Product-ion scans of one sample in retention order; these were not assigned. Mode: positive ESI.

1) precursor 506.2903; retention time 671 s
57.071(124),74.097(1000),153.041(54),159.117(59)
166.995(50),216.788(162),216.815(172),221.156(55)
303.328(98),309.943(46),320.341(52),385.957(55)
407.257(60),468.793(46)

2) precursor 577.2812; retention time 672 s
74.097(84),188.238(36),246.853(35),251.961(37)
303.328(124),369.992(39),445.240(80),459.251(86)
492.761(41),503.240(47),504.249(70),517.220(112)
549.247(89),577.280(1000)

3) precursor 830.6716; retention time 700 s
74.097(1000),83.999(26),86.097(133),93.963(25)
125.000(68),178.923(32),184.073(818),200.096(31)
303.332(75),719.222(42),748.410(45)

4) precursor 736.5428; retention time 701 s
57.071(126),74.097(1000),303.325(21),327.079(20)
383.142(39),439.203(50),495.266(120),551.328(47)
607.390(31)

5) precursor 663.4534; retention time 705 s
55.028(38),57.071(248),81.071(31),93.070(32)
95.086(30),219.047(70),327.078(391),383.141(483)
439.203(746),495.183(37),495.266(1000),551.328(385)
603.328(57),607.385(79)

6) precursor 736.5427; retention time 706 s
57.071(119),74.097(1000),216.952(22),327.079(22)
383.140(37),439.203(66),495.265(105),551.328(64)
607.390(38)

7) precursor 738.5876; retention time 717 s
57.071(139),58.066(25),74.097(1000),236.149(136)
474.371(20),482.388(20),500.392(57)

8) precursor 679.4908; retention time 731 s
74.097(100),129.894(47),131.162(46),219.935(43)
236.148(109),284.690(45),341.207(199),397.235(57)
495.773(58),674.369(54),679.490(1000)

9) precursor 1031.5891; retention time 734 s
73.029(22),85.029(32),91.039(39),97.029(24)
107.064(32),347.096(45),405.136(49),421.137(26)
497.308(64),545.302(26),659.361(293),707.366(107)
801.541(69),963.600(1000)

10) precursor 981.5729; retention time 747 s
85.029(38),91.039(31),97.029(33),303.331(24)
347.096(33),405.135(60),469.278(40),523.320(64)
631.331(103),657.346(50),659.360(46),685.376(177)
751.533(61),913.585(1000)

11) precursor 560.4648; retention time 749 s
74.097(101),181.101(47),208.865(49),224.212(59)
303.309(92),303.349(123),560.466(1000)

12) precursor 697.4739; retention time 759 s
62.982(75),116.009(56),120.003(223),284.195(126)
285.180(230),312.228(110),395.265(67),409.243(62)
413.239(126),427.254(782),457.266(66),552.439(74)
667.463(1000),697.474(552)

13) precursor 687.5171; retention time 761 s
57.071(33),81.070(24),84.079(20),303.326(64)
313.276(23),375.250(463),431.276(287),433.876(22)
687.517(1000)

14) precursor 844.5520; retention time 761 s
60.081(26),74.097(30),86.097(110),125.000(27)
139.042(24),184.073(362),185.043(27),282.224(22)
303.330(62),348.285(61),527.852(26),737.509(27)
776.560(1000)

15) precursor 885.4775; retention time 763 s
198.965(54),270.985(212),286.981(36),288.996(42)
301.211(49),303.326(53),329.027(392),347.195(80)
583.252(673),583.357(41),607.234(48),629.237(244)
825.524(33),885.473(1000)

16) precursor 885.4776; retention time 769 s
198.965(53),210.967(26),270.986(203),286.983(41)
288.998(58),301.211(36),303.310(41),303.347(42)
329.028(303),347.197(92),583.252(617),607.241(60)
629.237(271),885.473(1000)

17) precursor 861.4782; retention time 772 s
146.982(64),212.982(61),270.985(191),288.993(57)
301.208(67),323.194(111),329.027(436),375.251(75)
583.252(678),605.235(412),635.465(501),772.531(58)
839.637(60),861.470(1000)

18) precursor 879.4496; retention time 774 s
138.136(36),270.986(204),273.181(47),303.315(51)
329.027(224),355.075(33),541.340(32),555.222(310)
583.253(462),688.632(36),811.462(1000)

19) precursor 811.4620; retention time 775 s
184.073(25),198.965(39),228.975(31),270.986(198)
273.181(62),286.978(24),288.996(52),301.213(31)
303.310(25),303.347(25),329.028(282),555.221(370)
583.252(506),811.462(1000)

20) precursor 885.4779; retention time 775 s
198.964(50),224.943(29),228.977(30),270.986(163)
286.982(29),288.997(34),329.027(326),347.195(75)
583.253(591),605.233(29),606.237(41),607.244(43)
629.236(213),885.474(1000)

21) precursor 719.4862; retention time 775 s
74.097(162),85.028(174),134.153(54),163.036(72)
238.053(57),303.311(60),303.344(123),417.259(210)
422.015(73),465.259(158),493.249(64),719.483(1000)

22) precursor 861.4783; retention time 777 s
108.990(47),270.987(230),301.210(82),303.331(120)
323.195(74),329.026(284),372.260(53),375.252(112)
583.254(594),605.237(365),635.463(500),844.694(60)
861.471(1000)

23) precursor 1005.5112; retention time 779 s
89.059(62),90.977(151),158.964(78),259.080(114)
281.061(70),299.071(129),349.212(93),497.310(414)
537.303(129),545.307(148),585.300(92),801.384(56)
801.548(1000),823.527(63)

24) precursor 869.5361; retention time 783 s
61.029(44),73.029(38),85.029(40),89.058(40)
91.040(53),95.086(44),97.029(45),303.344(32)
497.309(150),533.256(185),545.308(219),592.266(53)
593.276(106),801.549(1000)

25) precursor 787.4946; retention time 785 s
62.982(179),104.993(196),116.993(86),160.983(115)
184.073(75),221.004(67),273.181(102),279.045(123)
327.227(61),505.238(238),531.255(104),533.269(70)
559.286(348),787.493(1000)

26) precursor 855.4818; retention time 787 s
62.982(125),86.097(57),104.993(158),116.992(60)
146.982(90),160.983(103),221.002(52),279.045(80)
505.236(104),531.253(191),533.269(92),559.285(191)
672.503(67),787.494(1000)

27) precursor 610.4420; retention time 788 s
62.982(40),74.097(27),120.003(57),144.003(40)
145.983(27),285.182(20),299.193(18),303.330(19)
356.217(740),370.179(20),370.233(552),610.442(1000)

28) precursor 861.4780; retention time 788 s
61.072(56),184.074(84),204.044(58),270.986(171)
301.212(79),303.320(106),329.028(333),375.251(139)
583.252(631),605.236(372),635.464(395),697.966(58)
727.149(62),861.469(1000)

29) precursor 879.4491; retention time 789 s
74.097(70),116.967(25),270.986(117),273.178(35)
303.313(40),303.344(30),329.028(135),345.018(37)
531.237(29),555.220(237),583.254(342),811.288(46)
811.461(1000)

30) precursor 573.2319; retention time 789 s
60.045(39),62.982(19),168.954(15),198.965(42)
228.976(33),270.985(142),283.280(18),288.997(93)
303.347(20),339.385(15),345.022(104),555.512(16)
573.231(1000)

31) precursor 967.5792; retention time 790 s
265.133(127),325.154(178),509.213(129),527.225(194)
537.212(146),555.221(173),569.237(147),587.249(478)
597.237(303),615.244(438),629.259(570),657.255(1000)
689.273(175),935.556(340)

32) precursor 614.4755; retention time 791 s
74.097(67),85.931(40),89.060(111),180.988(41)
183.069(39),303.311(91),303.350(68),360.251(104)
411.876(55),525.757(45),614.477(1000)

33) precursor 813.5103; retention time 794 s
62.982(161),104.993(174),116.993(92),160.982(134)
184.073(119),279.045(119),301.211(95),325.210(109)
533.268(234),535.274(87),557.279(261),584.255(84)
585.253(166),813.498(1000)

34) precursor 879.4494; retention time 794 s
74.097(607),75.100(45),219.755(80),270.986(107)
273.180(50),288.995(31),301.209(40),329.028(224)
531.243(42),555.221(311),583.253(387),591.262(33)
674.803(28),811.462(1000)

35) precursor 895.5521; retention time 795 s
71.086(37),73.029(28),81.070(25),85.029(41)
91.039(54),91.949(43),97.029(37),243.083(33)
259.078(32),299.070(46),341.303(43),525.339(298)
543.292(120),827.564(1000)

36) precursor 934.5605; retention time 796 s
73.029(48),74.097(33),81.070(35),85.029(65)
91.949(51),303.314(39),525.340(267),543.296(104)
623.241(35),624.249(96),655.272(59),656.277(52)
683.450(33),827.564(1000)

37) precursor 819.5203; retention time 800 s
61.029(29),73.029(41),85.029(51),91.039(48)
95.086(30),97.029(33),185.042(21),243.083(26)
259.079(22),469.277(106),495.293(67),497.306(44)
523.324(196),751.533(1000)

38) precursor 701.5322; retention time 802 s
59.024(37),74.097(85),75.945(42),179.143(43)
303.320(106),313.274(50),371.254(133),427.281(142)
445.290(72),497.769(41),548.565(41),594.508(117)
683.522(1000),701.535(455)

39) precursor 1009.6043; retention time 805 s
85.029(34),91.039(25),97.029(29),347.095(36)
405.136(51),421.131(21),497.309(47),523.324(69)
659.361(140),685.377(252),779.564(63),941.617(1000)

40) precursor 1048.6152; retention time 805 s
85.029(28),91.039(28),97.029(41),127.039(23)
339.288(20),347.093(27),405.137(64),497.306(35)
523.324(54),659.360(116),685.377(246),779.565(65)
941.617(1000)

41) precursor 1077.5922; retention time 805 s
85.029(24),91.040(27),303.313(20),347.096(25)
405.138(48),497.305(41),523.322(68),659.361(120)
685.377(246),779.563(68),941.617(1000)

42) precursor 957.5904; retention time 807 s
188.790(48),216.918(146),216.944(170),303.332(93)
514.941(50),878.579(51),898.345(48),957.590(1000)

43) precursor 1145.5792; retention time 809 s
347.093(54),405.135(40),421.130(122),443.114(57)
461.120(68),497.307(52),523.324(80),659.358(156)
685.378(316),699.348(57),725.372(32),779.568(48)
941.617(1000),963.586(48)

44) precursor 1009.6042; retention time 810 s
73.029(22),85.029(40),91.039(38),97.029(33)
243.084(20),347.095(41),405.136(67),497.307(52)
523.324(86),659.361(150),685.376(260),779.563(62)
941.617(1000)

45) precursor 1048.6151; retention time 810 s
73.029(23),85.029(27),91.040(25),97.029(27)
347.095(31),405.137(50),497.308(36),523.325(75)
659.363(103),685.378(215),779.560(51),941.617(1000)

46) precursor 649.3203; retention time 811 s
75.030(13),76.035(13),108.856(13),142.939(26)
166.864(14),215.916(15),529.372(219),649.322(1000)

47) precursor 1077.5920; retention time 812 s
85.029(25),97.029(32),216.818(120),303.333(41)
347.095(28),405.137(61),497.307(47),523.326(80)
659.363(138),685.376(269),779.559(48),941.617(1000)

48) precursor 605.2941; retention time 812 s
85.891(23),129.988(47),142.939(59),194.138(22)
303.338(59),379.462(25),485.343(213),605.291(1000)

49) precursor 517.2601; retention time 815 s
50.958(22),100.035(25),300.339(24),384.180(22)
461.273(38),488.221(185),489.263(37),502.237(42)
517.257(1000)

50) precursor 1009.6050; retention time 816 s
73.029(21),85.029(29),91.039(29),97.029(29)
347.094(32),405.136(61),421.131(21),497.308(47)
523.324(75),659.361(143),685.376(259),779.565(59)
941.617(1000)

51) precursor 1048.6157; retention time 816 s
85.029(25),91.040(30),347.095(30),405.136(61)
497.308(38),523.325(70),659.361(114),685.377(256)
779.559(60),941.617(1000)

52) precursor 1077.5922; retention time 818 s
95.086(28),97.029(44),140.163(29),177.831(26)
347.094(30),365.103(32),405.134(67),497.306(49)
523.321(78),659.362(150),685.376(233),723.625(31)
779.560(67),941.616(1000)

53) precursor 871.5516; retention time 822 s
61.029(42),73.029(47),85.029(61),91.040(48)
95.086(43),97.028(34),146.982(41),259.078(32)
497.306(131),533.254(89),547.324(249),592.260(40)
593.273(83),803.564(1000)

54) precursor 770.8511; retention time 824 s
74.097(47),90.977(564),158.964(518),184.073(85)
226.952(1000),362.926(74),492.808(43),517.583(42)
559.526(48)

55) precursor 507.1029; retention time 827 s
74.097(105),241.025(59),254.121(62),267.985(58)
303.330(236),306.285(66),351.118(61),368.971(68)
371.162(138),489.091(125),507.104(1000)

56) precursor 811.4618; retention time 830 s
86.097(37),184.074(105),236.150(134),237.152(42)
270.986(244),286.982(56),288.996(49),301.211(36)
303.313(54),303.347(54),329.027(374),555.220(401)
583.252(624),811.461(1000)

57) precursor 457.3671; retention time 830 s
57.071(50),73.955(40),74.097(1000),184.889(55)
206.909(44),303.331(138),345.008(54),368.849(42)

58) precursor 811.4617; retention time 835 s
58.066(64),129.988(50),164.008(67),184.074(177)
198.964(60),236.149(210),270.986(215),288.996(62)
303.326(78),329.028(287),499.379(86),555.221(345)
583.252(567),811.460(1000)

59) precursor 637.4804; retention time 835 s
57.071(77),71.086(49),90.977(54),129.988(65)
169.083(42),303.313(76),313.273(156),325.213(149)
637.483(1000)

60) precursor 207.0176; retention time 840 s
115.964(1000),116.972(89),133.975(337),142.975(31)
156.991(94),165.991(31),184.002(125)

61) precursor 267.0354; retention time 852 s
73.047(1000),91.058(968),114.074(43),211.027(54)
225.043(73),227.022(105),229.001(357),247.012(64)
248.989(57),250.974(39),251.005(114),252.983(316)
265.020(207),267.035(217)

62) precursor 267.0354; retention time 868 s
73.047(1000),75.027(36),91.058(932),114.074(59)
211.028(61),225.042(57),227.022(100),229.001(375)
247.011(48),248.989(58),251.005(58),252.983(243)
265.019(202),267.035(213)

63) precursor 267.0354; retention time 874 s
61.011(35),73.047(1000),91.058(920),211.028(68)
218.025(66),225.043(64),227.022(94),229.002(293)
247.013(60),248.988(46),251.005(64),252.983(235)
265.020(184),267.035(194)

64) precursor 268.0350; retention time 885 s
71.006(107),73.047(988),74.047(223),74.051(143)
91.058(1000),92.057(204),228.021(121),229.001(130)
230.002(305),248.009(89),252.006(100),253.984(378)
266.020(309),268.035(363)

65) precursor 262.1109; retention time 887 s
67.025(38),68.014(36),73.047(485),91.058(648)
93.902(44),179.843(40),217.896(144),221.085(82)
239.095(1000)

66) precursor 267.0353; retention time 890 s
73.047(1000),75.027(38),91.058(908),211.028(50)
218.022(56),225.042(65),227.022(106),229.002(339)
247.013(53),248.990(48),251.004(76),252.983(232)
265.020(208),267.035(208)

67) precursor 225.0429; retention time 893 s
91.058(33),93.055(31),170.884(21),209.012(29)
220.184(22),225.043(1000)

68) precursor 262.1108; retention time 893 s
62.028(36),73.047(475),91.058(505),124.169(37)
192.103(42),217.889(207),221.085(105),239.095(1000)
249.994(32)

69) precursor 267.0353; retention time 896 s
73.047(1000),91.058(969),114.073(47),211.027(74)
225.042(57),227.023(121),229.001(382),240.947(36)
247.012(66),248.989(61),251.004(71),252.983(286)
265.020(230),267.035(249)

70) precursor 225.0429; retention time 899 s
65.015(20),70.923(18),91.058(48),211.007(36)
217.887(109),225.043(1000)

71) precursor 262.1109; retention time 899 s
69.881(32),73.047(500),91.058(461),163.857(29)
221.084(117),239.095(1000),260.088(38)

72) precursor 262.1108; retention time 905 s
73.047(417),91.058(461),100.985(31),214.113(39)
218.779(141),221.085(100),239.095(1000)

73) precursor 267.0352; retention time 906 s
73.047(1000),91.058(853),114.074(36),211.027(65)
225.042(61),227.022(92),229.001(369),240.947(36)
247.012(60),248.987(61),251.005(80),252.983(266)
265.019(212),267.035(199)

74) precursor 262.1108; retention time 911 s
73.047(409),76.984(37),86.107(35),91.058(592)
97.910(33),180.172(39),218.770(149),221.084(110)
239.095(1000),240.988(35)

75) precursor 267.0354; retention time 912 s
73.047(1000),91.058(877),114.074(52),211.027(60)
225.043(50),227.023(112),229.002(378),247.011(49)
248.988(48),250.968(30),251.004(78),252.983(260)
265.020(199),267.035(192)

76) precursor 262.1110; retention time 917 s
73.047(471),91.058(538),105.041(38),218.785(123)
221.084(104),221.923(32),239.095(1000)

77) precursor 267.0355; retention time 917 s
73.047(1000),75.027(34),91.058(957),114.073(46)
211.027(52),225.043(60),227.022(121),229.001(343)
247.013(64),248.991(34),251.005(82),252.983(261)
265.020(204),267.035(227)

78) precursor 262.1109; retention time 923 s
73.047(461),91.058(467),114.074(30),116.053(32)
218.779(142),221.085(115),239.095(1000),239.116(27)

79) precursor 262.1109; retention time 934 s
73.047(363),79.943(26),91.058(513),155.864(35)
165.831(31),174.867(30),186.845(39),218.780(120)
221.085(89),239.067(35),239.095(1000)

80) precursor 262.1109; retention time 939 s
73.047(398),91.058(529),218.773(110),221.085(110)
228.063(28),239.067(40),239.095(1000)

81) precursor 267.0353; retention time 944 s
73.047(1000),91.058(963),114.074(30),210.991(32)
211.027(58),225.042(62),227.022(116),229.001(327)
247.012(62),248.989(41),251.003(54),252.983(281)
265.019(241),267.035(221)

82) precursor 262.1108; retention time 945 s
58.024(32),73.047(443),83.990(25),91.058(496)
114.074(28),218.781(123),221.084(75),239.067(32)
239.095(1000),257.971(28)

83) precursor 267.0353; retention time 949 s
73.047(1000),91.058(956),114.073(39),211.026(63)
225.043(76),227.022(115),229.001(378),240.947(45)
247.012(50),248.990(42),251.004(82),252.983(295)
265.020(244),267.035(236)

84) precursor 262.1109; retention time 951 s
69.092(26),73.047(445),91.058(500),151.166(29)
218.779(109),221.085(92),226.220(31),239.095(1000)

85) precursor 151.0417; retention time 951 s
67.030(414),68.033(492),69.045(419),69.058(1000)
81.070(508),82.053(550),86.024(444),95.086(701)
100.936(656),109.065(617),109.076(578),110.080(848)
123.080(634),151.041(798)

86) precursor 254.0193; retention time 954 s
67.010(288),73.047(782),74.047(429),81.921(285)
91.058(1000),185.063(349),229.001(311),230.001(755)
252.004(382)

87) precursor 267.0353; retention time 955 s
73.047(1000),91.058(885),114.074(30),211.027(68)
225.042(62),227.022(113),229.001(359),247.012(52)
248.989(49),250.969(30),251.004(76),252.983(258)
265.019(201),267.035(204)

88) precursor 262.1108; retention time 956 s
73.047(464),91.058(489),114.073(35),163.016(28)
218.774(64),221.084(94),221.208(27),239.095(1000)

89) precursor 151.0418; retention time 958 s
67.055(641),69.058(667),73.048(653),81.070(702)
91.058(393),93.055(449),93.071(395),95.049(389)
95.086(911),100.936(880),105.070(752),109.065(868)
123.081(733),151.041(1000)

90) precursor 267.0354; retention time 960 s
73.047(1000),91.058(955),114.074(36),211.027(53)
225.043(48),227.022(107),229.001(411),240.947(28)
247.013(56),248.990(44),251.005(83),252.983(271)
265.020(253),267.036(210)

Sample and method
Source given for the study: environmental samples
Instrument: Q Exactive HF
Preparation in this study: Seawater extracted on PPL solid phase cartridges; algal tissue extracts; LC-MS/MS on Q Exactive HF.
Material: algal tissue extract
Setting: kelp forest site 1
Dataset: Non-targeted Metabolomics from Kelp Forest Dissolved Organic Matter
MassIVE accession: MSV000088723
